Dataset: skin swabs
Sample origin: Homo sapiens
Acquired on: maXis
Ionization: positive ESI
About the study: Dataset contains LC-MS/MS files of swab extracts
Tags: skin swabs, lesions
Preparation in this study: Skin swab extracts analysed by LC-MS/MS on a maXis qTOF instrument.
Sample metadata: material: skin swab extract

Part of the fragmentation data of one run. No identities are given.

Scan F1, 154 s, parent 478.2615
478.259	100
261.127	3
299.216	3
325.153	3
211.051	3
299.881	3
357.082	3
234.009	2
172.110	2
207.108	2
262.138	2
372.230	2
475.292	2
300.132	2
308.862	2
390.890	2
460.170	2
309.209	2
355.975	2
476.399	2
282.078	2
283.087	2
459.103	2
332.232	1
476.253	1
415.216	1
459.190	1
305.165	1

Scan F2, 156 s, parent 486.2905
486.292	100
292.180	38
248.146	35
336.199	30
160.092	19
204.121	16
293.174	14
442.257	12
380.229	11
220.155	10
87.041	9
249.144	9
466.172	8
145.050	8
443.274	8
176.125	7
484.267	7
284.085	7
116.063	7
116.099	7
195.096	7
424.262	6
255.126	6
229.079	6
424.224	6
391.991	6
423.222	5
161.106	5

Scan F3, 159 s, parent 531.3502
486.288	100
248.148	70
487.293	43
516.297	33
292.175	25
204.120	22
336.201	15
114.120	13
220.155	12
271.103	11
234.135	11
190.109	10
249.145	9
301.154	8
257.050	8
322.196	8
361.996	8
236.082	8
375.248	8
89.062	7
227.098	7
262.901	7
468.284	7
191.065	6
293.179	6
380.238	6
340.198	6
486.798	6

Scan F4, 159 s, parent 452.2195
452.222	100
248.078	45
393.214	42
391.430	27
189.141	25
369.988	23
188.106	23
249.115	21
295.092	18
260.182	18
394.215	17
276.050	16
378.417	15
183.108	14
265.105	14
335.168	13
341.156	11
410.868	11
437.208	10
435.189	7
394.070	5
433.225	4

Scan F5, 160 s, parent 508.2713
508.275	100
460.269	15
354.118	14
460.245	12
125.057	12
421.134	11
170.122	10
445.226	10
445.149	9
295.184	9
506.250	8
424.903	8
505.339	8
289.106	7
393.297	7
363.195	6
464.296	6
506.156	6
461.286	5
488.295	5
337.103	5
319.098	4

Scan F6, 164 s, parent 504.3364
504.339	100
459.281	18
460.278	16
487.241	14
133.083	12
130.084	11
441.240	10
229.104	10
103.038	10
472.216	10
383.015	9
295.209	9
486.296	8
488.244	8
455.057	8
177.110	8
279.141	7
465.182	7
469.101	7
487.290	7
297.246	7
444.829	5
458.302	5
423.248	5
413.029	4

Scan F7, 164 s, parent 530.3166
530.315	100
336.200	67
204.117	45
380.221	39
248.150	37
292.183	33
160.094	27
211.035	19
220.157	16
350.229	16
196.099	16
483.282	15
227.076	15
230.136	15
320.181	15
183.113	15
352.240	15
308.208	14
290.161	13
103.039	13
424.242	12
486.318	12
347.194	11
264.180	11
513.300	11
293.173	10
311.122	10
486.278	10

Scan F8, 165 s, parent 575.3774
530.317	100
278.165	44
560.317	42
292.178	37
293.173	37
531.327	35
264.186	33
248.148	26
572.972	25
336.201	25
337.206	24
366.208	18
374.913	18
283.053	17
512.312	16
217.102	15
561.802	15
239.138	15
529.297	14
228.126	14
296.873	13
183.091	13
542.308	12
502.509	12
541.045	12
419.241	11
401.072	10
539.135	10

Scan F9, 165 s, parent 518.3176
518.317	100
473.265	26
500.308	15
501.308	14
516.304	13
174.114	10
103.037	10
239.081	10
374.187	10
131.069	10
477.274	10
362.134	9
270.118	9
262.162	8
479.979	8
455.252	8
500.270	8
313.195	7
474.246	7
453.282	7
331.228	7
350.211	7
265.107	6
411.099	6
503.304	6
496.088	6
501.218	4
516.784	3

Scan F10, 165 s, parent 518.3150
518.315	100
503.315	79
221.136	40
177.107	38
89.057	33
133.084	30
103.035	24
306.199	21
217.986	21
500.309	21
516.285	18
424.981	17
232.155	16
421.000	16
288.924	16
505.319	15
245.108	15
232.084	15
295.043	13
335.017	13
383.253	13
498.253	12
470.294	11
456.964	11
510.008	11
314.970	11
411.958	9
194.055	9

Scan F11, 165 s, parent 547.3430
544.332	100
530.313	82
174.114	78
350.236	46
262.162	44
262.176	40
306.193	34
538.531	33
545.336	32
503.315	30
387.186	26
471.479	26
306.136	24
544.434	23
304.155	23
397.229	23
336.152	21
204.119	21
309.192	21
454.209	21
264.177	20
317.151	20
199.055	20
176.138	20
380.231	19
508.867	19
317.241	18
531.109	18

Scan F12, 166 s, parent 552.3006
549.367	100
550.367	23
504.297	19
233.076	19
133.083	17
505.315	16
487.976	15
347.060	14
549.649	14
351.025	14
443.224	13
275.967	13
489.268	13
321.060	12
345.854	11
339.209	11
389.950	10
236.961	10
435.226	9
473.777	9
492.908	8
343.068	8
175.079	7
212.108	5
526.987	4

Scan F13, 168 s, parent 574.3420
574.344	100
292.180	46
336.205	35
248.148	29
380.225	23
204.121	21
424.250	13
352.231	10
468.276	9
204.144	9
264.184	6
198.002	6
531.308	6
381.232	6
351.229	6
114.089	6
306.120	6
103.077	5
205.129	5
308.205	5
175.116	5
403.924	5
485.866	5
218.131	5
512.293	5
382.235	5
426.252	5
455.937	5

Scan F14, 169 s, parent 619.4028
574.342	100
336.201	49
575.346	27
248.147	19
204.123	16
308.204	13
604.349	13
292.175	12
380.224	11
576.352	10
468.278	8
619.397	8
424.268	8
337.201	7
546.350	7
574.287	7
415.978	6
133.083	6
349.980	5
206.973	5
573.249	5
468.025	4
249.161	4
525.297	4
333.942	4
411.983	4
335.719	4
357.169	4

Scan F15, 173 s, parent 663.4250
618.367	100
619.373	41
292.174	30
336.203	28
424.251	24
622.032	19
248.147	15
620.378	14
380.224	12
648.377	9
462.155	8
226.101	8
220.154	8
204.117	7
381.237	7
635.787	7
514.275	7
650.335	7
365.052	6
415.101	6
314.974	6
322.189	6
373.137	6
133.087	5
219.136	5
628.990	5
644.254	4
377.081	4

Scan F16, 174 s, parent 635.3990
618.363	100
424.243	52
620.387	29
248.148	28
204.122	25
380.225	23
619.378	22
194.994	17
590.372	17
262.164	17
469.280	15
274.164	14
350.171	13
202.143	13
140.069	12
305.166	12
589.031	12
591.355	12
619.331	12
512.301	11
588.348	11
160.091	11
468.285	11
417.194	10
249.162	10
293.176	10
335.181	10
276.141	10

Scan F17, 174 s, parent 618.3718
380.228	100
224.986	56
477.999	45
602.331	44
432.250	43
297.202	42
438.267	40
154.106	39
567.036	39
495.284	38
573.296	35
257.016	33
309.963	33
462.138	32
498.339	32
393.968	30
526.020	30
615.996	30
615.350	28
419.227	27
436.048	27
528.346	27
229.920	27
227.925	26
486.045	26
476.000	26
245.022	25
413.075	25

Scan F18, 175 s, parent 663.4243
622.031	100
648.367	24
245.022	21
524.277	21
435.016	20
437.130	15
141.053	14
385.182	14
615.282	13
618.358	13
660.402	13
645.842	12
601.997	11
540.667	11
628.362	11
604.260	10
653.239	10
447.058	9
470.298	9
219.135	8
310.927	8
503.325	8
634.212	8
599.070	7
562.256	6
482.257	5
622.346	5

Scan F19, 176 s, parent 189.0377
172.040	100
167.055	72
149.051	26
90.044	22
152.021	22
167.022	21
143.082	20
152.141	3

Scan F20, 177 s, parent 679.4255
662.392	100
663.406	24
292.177	13
468.283	12
204.120	12
424.252	11
634.399	11
380.230	9
336.203	9
664.401	8
350.217	7
512.308	7
632.386	7
665.406	5
248.144	5
662.462	5
160.095	4
675.817	4
352.230	4
469.282	4
556.310	4
613.348	4
556.337	4
306.191	3
293.174	3
394.232	3

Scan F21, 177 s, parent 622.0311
622.026	100
455.986	11
477.990	7
602.882	6
164.961	5
615.277	5
249.140	5
415.969	5
311.954	4
228.116	4
269.920	4
260.122	4
620.372	4
319.061	4
308.997	4
592.383	4
354.934	4
244.921	4
312.929	4
331.949	4
414.979	4
118.081	4
161.139	4
228.909	4
290.001	4
317.068	4
358.171	4
385.202	4

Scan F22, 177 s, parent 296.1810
133.086	100
89.059	45
265.161	39
221.146	36
178.112	29
177.108	28
177.125	22
131.068	22
146.093	22
242.043	21
271.092	19
236.071	17
236.011	15

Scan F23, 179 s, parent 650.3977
650.402	100
297.129	15
139.048	13
106.073	13
133.085	12
149.090	12
632.365	11
396.236	10
546.517	10
606.343	9
213.106	9
303.035	9
444.878	9
351.195	9
394.233	9
131.080	8
280.061	8
367.205	8
605.354	8
617.084	8
281.947	8
360.983	8
427.794	8
420.175	7
394.013	7
526.057	6
648.388	6
531.903	6

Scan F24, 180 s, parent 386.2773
369.248	100
103.071	39
380.228	29
159.122	27
191.129	23
386.273	22
370.259	22
147.098	21
313.228	19
292.874	19
238.115	17
354.696	17
369.207	17
218.140	17
362.690	16
384.269	16
186.113	15
205.136	15
349.137	15
275.064	14
370.223	14
362.211	14
360.928	14
349.095	14
352.242	12
187.145	12
324.224	12
359.043	11

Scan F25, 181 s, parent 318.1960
133.085	100
89.059	57
193.048	50
177.112	43
90.062	39
107.071	21
151.097	18
237.075	18
221.141	18
155.093	15
195.115	15
316.114	13
252.160	11
217.043	11
242.177	11
239.144	10
314.117	10
305.066	10
300.115	9
131.070	8
264.180	7
194.858	7
177.973	6
154.100	5
219.153	4
318.195	4
124.081	3

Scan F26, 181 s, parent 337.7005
89.060	100
329.688	77
133.087	64
329.184	63
319.200	40
244.032	39
327.083	36
177.096	33
132.104	32
232.136	32
263.071	32
315.657	32
188.092	31
285.028	30
318.201	29
293.105	29
198.074	27
134.085	26
322.193	26
156.102	25
317.149	25
135.093	25
319.125	25
138.137	24
254.130	23
307.176	23
262.161	23
90.061	23

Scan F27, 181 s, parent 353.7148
338.698	100
336.202	97
352.205	93
193.119	92
220.151	91
317.076	88
248.150	82
262.099	79
337.219	77
141.974	76
308.157	75
248.984	73
292.166	72
278.067	66
160.096	62
204.122	62
287.160	60
139.152	57
352.143	46
274.164	42
143.085	40
331.210	28
187.117	19

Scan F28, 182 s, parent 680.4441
680.440	100
173.059	21
89.058	19
319.117	18
635.388	14
367.779	13
547.336	12
177.115	12
625.338	11
367.230	11
485.345	10
450.902	10
588.852	9
378.241	8
604.896	8
408.822	8
204.128	8
467.106	8
605.050	8
438.262	8
635.354	8
678.395	8
406.831	8
175.009	7
397.036	7
436.950	7
674.916	7
213.987	5

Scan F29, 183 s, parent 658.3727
658.368	100
655.414	9
580.856	7
306.092	6
403.163	6
376.160	6
612.814	5
656.574	5
577.100	4
528.344	4
596.795	4
575.103	4
562.486	3
656.353	3
562.197	3
563.142	2

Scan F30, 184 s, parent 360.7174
200.130	100
350.184	69
351.205	69
262.156	66
156.098	62
177.097	61
255.154	59
295.215	59
284.110	57
130.087	55
307.249	54
112.036	54
173.079	53
306.188	44
319.031	43
175.092	42
288.176	41
217.110	40
345.141	38
343.151	27
352.231	21
263.140	13

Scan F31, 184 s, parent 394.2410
386.718	100
375.723	86
380.230	85
387.224	68
336.201	54
133.084	51
89.060	48
204.116	42
305.156	39
349.194	32
255.102	28
350.205	28
392.200	27
279.981	26
301.203	25
90.064	23
142.087	23
160.097	22
199.087	22
387.729	22
381.227	21
248.142	21
167.045	20
277.143	20
300.197	20
307.092	20
388.222	20
340.094	19

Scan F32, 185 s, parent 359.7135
351.199	100
133.086	62
177.113	51
340.704	44
89.056	34
351.701	32
188.102	26
340.227	26
125.076	24
210.121	23
221.135	21
350.213	21
133.113	19
173.084	18
196.085	17
254.132	17
310.186	17
132.982	17
223.149	17
117.089	16
151.091	16
233.060	16
313.204	16
271.208	15
349.703	13
178.115	12
306.199	12
349.813	12

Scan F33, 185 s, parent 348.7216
133.084	100
177.116	38
89.059	27
155.103	21
340.211	18
102.065	16
340.717	12
228.129	11
199.135	11
188.104	10
327.197	9
171.005	9
166.090	9
319.115	9
195.118	9
221.132	9
310.195	9
239.142	9
307.176	8
130.085	7
347.000	7
220.139	7
194.108	6
260.041	6
200.127	6
336.201	5
340.417	4

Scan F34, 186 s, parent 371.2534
369.678	100
151.097	91
133.089	80
87.043	78
305.149	75
191.025	75
354.154	71
306.165	63
350.220	62
177.109	58
149.057	47
252.121	47

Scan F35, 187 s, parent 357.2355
89.059	100
133.084	80
102.066	36
331.223	35
182.133	32
313.977	31
103.073	30
169.119	30
192.097	30
264.156	28
199.135	26
117.035	25
221.133	25
340.219	23
309.839	22
310.172	21
320.030	16
355.312	15
305.151	10
134.980	10
265.162	10
327.202	9
266.135	7
265.799	6
266.294	6

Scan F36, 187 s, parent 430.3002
413.275	100
336.211	54
230.138	50
414.269	50
292.170	45
228.118	36
128.068	33
430.303	33
398.148	30
242.135	30
410.234	29
243.061	27
320.181	26
337.230	26
131.066	25
424.240	24
357.192	24
394.736	24
243.034	23
262.161	23
375.729	23
366.963	23
238.999	22
247.133	20
295.123	19
133.081	18
393.219	18
227.110	18

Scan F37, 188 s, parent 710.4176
710.420	100
133.083	29
708.367	24
393.329	21
693.399	20
625.372	19
520.055	19
177.115	15
206.137	15
552.314	14
426.968	13
265.157	13
521.145	13
273.122	12
493.227	12
209.127	12
309.201	12
482.164	12
708.471	11
468.126	11
521.045	10
635.015	9
584.358	9
707.157	9
579.067	8
228.124	8
644.114	7
693.461	6

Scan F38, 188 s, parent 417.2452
228.120	100
415.158	24
392.189	22
398.239	19
380.225	18
409.243	17
173.075	17
268.149	15
189.042	15
234.101	14
308.218	14
116.074	14
149.021	13
408.721	13
274.154	13
394.734	13
230.131	13
318.681	12
133.073	12
145.010	12
345.165	12
188.083	11
227.052	10
336.210	9
251.086	8
255.024	8
275.045	8
415.045	8

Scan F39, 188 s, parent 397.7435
211.092	100
204.118	46
303.096	35
380.234	33
381.231	30
397.738	26
163.095	25
119.087	24
379.293	21
274.162	19
225.110	17
212.020	16
89.056	16
336.202	16
133.082	16
211.065	16
327.343	15
248.150	15
261.136	14
252.118	13
382.738	13
394.236	12
395.215	10
133.134	7
208.091	7
212.834	4

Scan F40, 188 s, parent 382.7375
381.195	100
133.083	66
373.209	65
177.110	55
210.114	44
188.101	33
221.136	30
375.217	23
240.117	22
373.709	21
144.077	19
347.165	19
155.094	18
131.071	18
331.151	16
193.067	15
196.094	15
306.194	14
131.088	13
219.076	13
382.736	13
134.082	12
251.084	12
376.721	12
89.058	11
246.135	11
303.159	11
239.158	11

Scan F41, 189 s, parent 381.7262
373.215	100
89.058	85
133.086	65
210.111	53
374.239	39
362.743	37
144.078	30
177.108	30
345.134	25
232.125	23
362.232	22
287.138	22
257.145	20
380.154	19
339.232	18
347.116	18
269.115	17
364.151	17
201.037	17
375.186	15
175.097	15
277.087	14
261.131	14
377.918	13
221.136	11
280.140	11

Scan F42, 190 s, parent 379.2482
89.061	100
362.213	96
133.082	85
177.102	85
243.152	84
166.088	50
173.085	46
373.213	43
196.083	41
239.146	41
317.305	38
363.224	37
363.308	35
337.033	32
207.116	29
265.161	27
333.688	27
330.182	26
260.144	22
360.016	21
326.720	16
362.721	13

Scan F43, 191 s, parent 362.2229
133.086	100
89.061	93
199.127	57
193.052	44
157.082	40
257.113	40
143.091	35
305.140	34
341.013	31
246.892	30
277.100	26
130.084	25
131.085	25
89.045	24
177.110	23
197.132	22
215.173	20
265.162	19
258.107	17
292.065	16
221.140	15
186.139	15
243.098	13
264.823	7

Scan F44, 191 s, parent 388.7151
221.142	100
88.041	57
305.150	55
134.091	52
171.065	52
377.891	48
380.199	48
298.992	42
338.865	42
237.067	41
177.110	38
378.224	37
270.154	36
274.132	36
329.200	34
386.300	34
306.774	33
265.165	32
283.144	30
103.037	29
247.153	26
270.108	20
300.084	16
254.100	14
378.824	14
342.172	11

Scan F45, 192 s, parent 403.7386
395.229	100
133.085	88
89.058	54
177.112	51
232.128	41
254.141	37
221.136	37
210.118	35
395.732	31
188.107	24
266.158	23
359.249	17
276.171	16
372.188	15
175.095	14
375.186	14
87.048	13
212.135	13
394.240	13
381.193	13
176.119	12
351.228	12
294.189	12
351.697	12
368.456	11

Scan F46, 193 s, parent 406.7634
405.243	100
133.081	37
144.103	17
223.140	16
372.908	16
223.012	14
404.145	14
191.037	13
178.111	12
177.122	11
256.054	11
87.044	10
175.100	10
327.199	10
390.148	10
149.059	10
210.811	9
277.174	9
397.240	9
377.197	9
390.187	8
222.143	7
303.159	7
337.049	6
166.089	3
309.727	3

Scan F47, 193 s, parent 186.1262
163.117	100
168.103	29
99.064	29
149.014	27
145.096	25
115.055	18

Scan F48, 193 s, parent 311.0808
311.079	100
218.022	31
170.053	29
291.127	21
292.139	13
219.023	12
309.140	11
147.104	11
266.131	9
265.171	9
220.021	8
164.877	8
208.093	8

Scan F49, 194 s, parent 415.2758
413.202	100
89.063	56
133.084	42
177.110	41
103.038	40
396.231	34
243.150	34
259.143	28
253.154	22
327.205	22
203.073	22
268.083	21
170.075	21
397.205	20
221.133	19
310.177	19
313.196	17
191.091	17
199.122	15
266.143	15
372.238	15
407.039	14
398.390	14
324.998	9
409.787	7

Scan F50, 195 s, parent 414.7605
133.085	100
177.111	72
89.059	63
221.136	39
413.218	27
102.067	25
199.137	23
407.266	19
406.238	14
397.239	13
166.096	13
363.731	11
398.240	10
157.087	9
124.082	9
295.685	9
229.122	9
144.078	8
178.108	8
334.173	8
87.041	8
362.213	8
155.105	8
283.184	8
131.068	8
272.156	7
347.161	7
265.168	7

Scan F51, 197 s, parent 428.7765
177.111	100
265.166	89
133.084	85
241.167	66
383.268	63
89.059	56
185.086	51
369.013	50
426.245	44
179.065	43
366.960	43
422.257	42
302.681	41
421.750	41
227.161	40
427.190	38
230.097	37
248.146	36
238.908	35
311.202	31
257.108	30
310.189	29
235.217	22
229.077	13
188.014	12
